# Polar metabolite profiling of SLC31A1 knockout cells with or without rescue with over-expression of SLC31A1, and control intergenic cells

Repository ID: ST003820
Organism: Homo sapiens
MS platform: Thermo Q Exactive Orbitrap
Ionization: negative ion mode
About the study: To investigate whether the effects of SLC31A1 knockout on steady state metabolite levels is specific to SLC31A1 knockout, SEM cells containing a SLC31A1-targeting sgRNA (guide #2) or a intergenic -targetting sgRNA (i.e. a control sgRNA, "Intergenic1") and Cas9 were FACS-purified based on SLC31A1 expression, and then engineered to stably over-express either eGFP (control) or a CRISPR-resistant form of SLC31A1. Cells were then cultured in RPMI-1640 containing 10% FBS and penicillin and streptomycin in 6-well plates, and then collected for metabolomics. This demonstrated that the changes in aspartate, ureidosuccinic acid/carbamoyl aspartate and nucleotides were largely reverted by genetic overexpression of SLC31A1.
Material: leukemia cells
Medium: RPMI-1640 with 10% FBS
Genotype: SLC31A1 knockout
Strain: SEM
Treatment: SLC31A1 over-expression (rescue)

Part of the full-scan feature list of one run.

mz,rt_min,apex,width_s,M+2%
856.882,6.61,3.6e5,29,-
270.102,6.61,3.6e5,6,-
87.995,6.61,3.6e5,21,-
138.002,6.61,3.3e5,26,-
456.939,6.61,3.2e5,27,-
380.987,6.61,3.2e5,6,-
495.976,6.61,3.2e5,32,-
196.979,6.61,3.2e5,5,-
274.000,6.61,3.1e5,6,-
136.051,6.61,2.8e5,6,-
120.057,6.61,2.8e5,6,-
395.995,6.64,2.5e5,10,-
75.009,6.66,1.0e6,22,-
72.993,6.66,9.5e5,8,-
498.951,6.74,3.5e5,24,-
141.017,6.74,7.8e5,21,-
309.915,6.74,3.4e5,33,-
461.905,6.74,2.9e5,22,-
121.029,6.74,2.8e5,11,-
201.025,6.77,8.0e5,22,-
75.009,6.80,1.8e6,8,-
213.013,6.80,3.5e5,10,-
299.966,6.80,3.2e5,18,-
198.954,6.80,2.5e5,13,-
130.087,6.82,1.8e6,26,-
394.751,6.82,2.5e5,8,-
279.060,6.84,5.0e5,6,-
434.128,6.85,2.2e6,8,-
261.042,6.87,5.4e5,6,-
335.043,6.87,5.0e5,6,-
163.025,6.88,2.3e6,14,-
365.010,6.88,2.1e6,8,-
537.009,6.88,8.0e5,4,-
373.017,6.88,8.0e5,5,-
468.964,6.88,6.7e5,8,-
342.983,6.88,6.4e5,7,-
651.090,6.88,5.4e5,6,-
466.002,6.88,4.9e5,8,-
421.013,6.88,4.1e5,6,-
632.997,6.88,3.9e5,3,-
127.997,6.88,3.7e5,6,-
317.067,6.88,3.6e5,3,-
266.998,6.88,3.6e5,5,-
206.067,6.88,3.3e5,10,-
386.973,6.90,2.3e6,7,6
389.012,6.90,1.7e6,6,-
378.988,6.90,1.5e6,6,-
318.064,6.90,8.1e5,5,-
233.030,6.90,4.2e5,9,-
402.946,6.90,3.4e5,8,-
417.009,6.90,2.6e5,6,-
75.009,6.90,2.9e6,8,-
760.964,6.90,2.8e6,10,28
229.976,6.90,2.0e6,13,-
744.987,6.90,2.0e6,6,-
774.959,6.90,1.8e6,6,22
117.019,6.90,1.7e6,10,-
782.945,6.90,1.7e6,10,-
116.035,6.90,1.5e6,10,-
173.009,6.90,1.4e6,22,-
133.014,6.90,1.2e6,8,-
91.249,6.90,1.1e6,8,-
291.008,6.90,1.1e6,7,-
125.036,6.90,1.0e6,10,-
150.017,6.90,1.0e6,10,-
130.014,6.90,1.0e6,8,-
255.996,6.90,8.9e5,6,-
229.959,6.90,8.7e5,7,-
153.031,6.90,8.6e5,10,-
368.982,6.90,8.1e5,7,-
122.007,6.90,7.9e5,11,-
201.040,6.90,7.3e5,10,-
291.053,6.90,6.7e5,8,-
123.020,6.90,6.6e5,10,-
142.014,6.90,6.6e5,13,-
567.019,6.90,6.6e5,4,-
309.046,6.90,6.5e5,5,-
129.032,6.90,5.6e5,8,-
123.015,6.90,5.4e5,10,-
324.018,6.90,5.3e5,6,-
275.041,6.90,5.3e5,6,-
319.047,6.90,5.2e5,5,-
229.035,6.90,5.1e5,9,-
139.015,6.90,5.0e5,49,-
348.074,6.90,4.9e5,6,-
98.025,6.90,4.7e5,41,-
442.968,6.90,4.6e5,7,-
377.073,6.90,4.5e5,8,-
155.010,6.90,4.4e5,8,-
569.977,6.90,4.2e5,6,-
234.062,6.90,4.1e5,6,-
187.072,6.90,3.9e5,8,-
207.051,6.90,3.5e5,13,-
235.046,6.90,3.5e5,11,-
395.062,6.90,3.4e5,5,-
154.996,6.90,2.8e5,14,-
239.059,6.90,2.7e5,5,-
472.943,6.90,2.7e5,8,-
297.009,6.90,2.6e5,5,-
349.059,6.92,4.0e5,4,-
193.035,6.93,3.4e6,8,-
241.020,6.93,3.0e6,6,-
150.002,6.93,2.3e6,8,-
87.009,6.93,2.2e6,11,-
167.004,6.93,2.0e6,10,-
197.030,6.93,1.4e6,10,-
292.011,6.93,1.1e6,7,-
140.986,6.93,8.9e5,8,-
128.040,6.93,8.8e5,10,-
359.002,6.93,7.0e5,5,-
155.046,6.93,6.7e5,10,-
74.025,6.93,6.6e5,10,-
101.024,6.93,6.6e5,13,-
559.034,6.93,5.4e5,5,-
203.067,6.93,5.3e5,8,-
144.030,6.93,4.8e5,6,-
240.013,6.93,4.5e5,4,-
283.264,6.93,4.3e5,26,-
185.057,6.93,4.0e5,8,-
114.020,6.93,3.6e5,8,-
115.004,6.93,3.5e5,11,-
226.036,6.93,3.5e5,8,-
126.020,6.93,3.4e5,6,-
112.015,6.93,3.3e5,81,-
365.035,6.93,3.2e5,5,-
557.018,6.95,4.2e5,5,-
89.024,6.96,3.3e6,27,-
139.999,6.96,2.8e6,8,-
119.035,6.96,1.0e6,10,-
215.020,6.96,6.8e5,10,-
536.959,6.96,5.2e5,7,-
296.476,6.96,4.8e5,15,-
111.020,6.96,4.7e5,18,-
189.040,6.96,4.6e5,5,-
187.025,6.96,4.2e5,6,-
111.009,6.96,3.8e5,11,-
248.021,6.96,3.8e5,8,-
183.041,6.96,3.8e5,10,-
199.025,6.96,3.3e5,6,-
152.035,6.96,2.9e5,24,-
230.990,6.96,2.8e5,6,-
197.977,6.96,2.8e5,8,-
288.917,6.97,1.0e6,91,-
381.970,6.97,8.1e5,11,-
520.964,6.97,6.4e5,6,-
586.993,6.97,4.7e5,8,-
625.950,6.98,3.4e6,69,15
162.041,6.98,1.1e6,8,-
758.966,6.98,7.7e5,6,-
217.035,6.98,6.4e5,10,-
123.902,6.98,3.5e5,6,-
156.030,6.98,3.3e5,11,-
379.007,6.98,2.6e5,2,-
153.989,6.98,2.5e5,8,-
527.008,7.01,9.3e5,6,-
198.954,7.01,3.0e5,18,-
353.036,7.03,2.9e5,10,-
360.971,7.04,1.3e6,16,-
342.960,7.04,5.8e5,12,-
251.997,7.04,2.9e5,11,-
157.123,7.04,2.8e5,18,-
259.027,7.05,7.9e5,14,-
361.023,7.05,4.6e5,17,-
426.999,7.06,5.7e5,10,-
661.958,7.06,3.2e5,13,-
438.949,7.06,2.8e5,13,-
321.018,7.08,4.4e5,14,-
162.012,7.09,3.0e6,13,-
71.014,7.09,2.9e6,11,-
100.012,7.09,1.8e6,13,-
215.837,7.09,1.2e6,10,-
163.013,7.09,7.6e5,11,-
345.008,7.09,6.4e5,6,-
333.027,7.09,6.0e5,10,-
217.836,7.09,5.3e5,10,-
442.959,7.09,5.1e5,6,-
362.042,7.09,4.9e5,11,-
101.005,7.09,4.8e5,10,-
288.922,7.09,4.7e5,5,-
161.002,7.09,3.8e5,10,-
178.983,7.09,3.5e5,13,-
94.030,7.09,3.4e5,14,-
115.003,7.09,3.2e5,6,-
77.013,7.09,2.9e5,10,-
136.994,7.09,2.7e5,16,-
244.015,7.11,3.1e6,9,34
229.986,7.12,3.1e6,6,11
387.821,7.12,2.5e6,11,39
363.038,7.12,2.0e6,12,4
122.991,7.12,1.0e6,94,-
660.956,7.12,9.5e5,13,-
275.979,7.12,7.5e5,3,-
303.975,7.12,6.7e5,3,-
398.968,7.12,6.7e5,3,-
394.757,7.12,5.6e5,8,-
394.923,7.12,5.5e5,6,-
365.009,7.12,5.3e5,13,-
153.991,7.12,5.1e5,6,-
321.985,7.12,5.0e5,4,-
351.979,7.12,4.7e5,5,-
